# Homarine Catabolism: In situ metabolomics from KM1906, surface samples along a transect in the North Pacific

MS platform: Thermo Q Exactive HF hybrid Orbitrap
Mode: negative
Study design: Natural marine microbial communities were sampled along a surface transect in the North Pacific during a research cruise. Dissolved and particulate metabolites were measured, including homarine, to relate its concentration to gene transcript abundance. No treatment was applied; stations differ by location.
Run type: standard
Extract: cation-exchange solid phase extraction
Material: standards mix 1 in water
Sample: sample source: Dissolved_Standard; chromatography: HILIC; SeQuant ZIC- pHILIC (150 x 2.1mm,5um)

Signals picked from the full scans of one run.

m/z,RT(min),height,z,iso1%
113.023,11.74,7.0e4,-,-
151.039,11.74,6.1e4,-,-
109.040,11.75,4.7e5,-,-
132.056,11.75,3.5e5,-,-
189.040,11.75,1.8e5,-,-
68.013,11.75,1.8e5,-,-
92.024,11.75,1.7e5,-,-
82.029,11.75,1.7e5,-,-
95.024,11.75,1.3e5,-,-
134.035,11.75,1.3e5,-,-
186.078,11.75,1.2e5,-,-
351.975,11.75,9.1e4,-,-
100.039,11.75,5.6e4,-,-
116.079,11.75,5.4e4,-,-
423.030,11.77,4.1e5,1,23
474.147,11.77,1.2e5,-,-
516.205,11.77,5.8e4,-,-
96.976,11.78,2.3e5,-,-
88.987,11.78,1.8e5,-,-
282.252,11.78,5.6e4,-,-
146.985,11.80,6.4e4,-,-
206.163,11.80,5.3e4,-,-
296.038,11.81,8.8e4,-,-
214.080,11.83,3.7e5,1,14
235.121,11.83,8.2e4,-,-
135.035,11.83,6.7e4,-,-
103.998,11.83,5.8e4,-,-
120.056,11.84,1.6e5,-,-
118.040,11.84,1.3e5,-,-
169.123,11.84,7.4e4,-,-
122.984,11.84,6.3e4,-,-
61.001,11.86,2.8e5,-,-
212.132,11.86,1.1e5,-,-
226.875,11.86,9.7e4,-,-
113.060,11.86,8.8e4,-,-
227.129,11.86,6.5e4,-,-
193.035,11.86,5.7e4,-,-
158.911,11.86,5.3e4,-,-
244.059,11.87,4.4e5,-,-
182.058,11.87,3.6e5,-,-
348.054,11.87,8.3e4,-,-
305.996,11.87,7.8e4,-,-
217.144,11.87,6.4e4,-,-
205.035,11.87,6.0e4,-,-
161.081,11.89,7.8e4,-,-
107.043,11.89,5.8e4,-,-
123.901,11.90,3.1e5,-,-
154.011,11.90,1.5e5,-,-
100.003,11.90,5.7e4,-,-
112.998,11.90,5.4e4,-,-
88.039,11.92,3.9e5,-,-
289.030,11.92,1.3e5,-,-
148.051,11.92,9.5e4,-,-
245.139,11.92,8.8e4,-,-
199.097,11.92,7.6e4,-,-
560.876,11.92,7.2e4,-,-
188.962,11.92,5.8e4,-,-
286.033,11.92,5.3e4,-,-
111.008,11.93,6.0e4,-,-
196.070,11.95,2.0e5,-,-
231.124,11.95,8.0e4,-,-
273.966,11.96,2.3e5,-,-
221.066,11.96,8.6e4,-,-
72.008,11.96,5.9e4,-,-
173.008,11.98,1.4e5,-,-
86.516,11.98,9.2e4,-,-
237.036,11.98,8.2e4,-,-
218.005,11.98,7.2e4,-,-
185.118,11.98,5.7e4,-,-
127.896,11.98,5.3e4,-,-
74.024,11.99,2.5e5,-,-
196.022,11.99,2.1e5,-,-
180.048,11.99,7.4e4,-,-
141.091,11.99,6.5e4,-,-
151.039,11.99,6.0e4,-,-
85.028,12.01,2.4e5,-,-
98.024,12.02,4.1e5,-,-
348.006,12.02,2.8e5,-,-
349.089,12.02,2.6e5,-,-
227.030,12.02,9.5e4,-,-
194.868,12.02,5.3e4,-,-
157.033,12.04,2.7e5,-,-
425.984,12.04,8.0e4,-,-
130.050,12.04,6.9e4,-,-
129.018,12.05,4.4e5,-,-
148.112,12.05,1.0e5,-,-
146.024,12.05,8.0e4,-,-
185.081,12.05,6.8e4,-,-
84.008,12.08,1.4e5,-,-
205.867,12.08,1.1e5,-,-
99.925,12.08,8.0e4,-,-
242.176,12.08,6.9e4,-,-
83.024,12.10,4.5e5,-,-
92.024,12.10,2.2e5,-,-
148.051,12.10,1.5e5,-,-
157.050,12.10,1.4e5,-,-
121.051,12.10,1.3e5,-,-
94.029,12.10,6.8e4,-,-
177.040,12.11,3.1e5,-,-
123.901,12.11,3.0e5,-,-
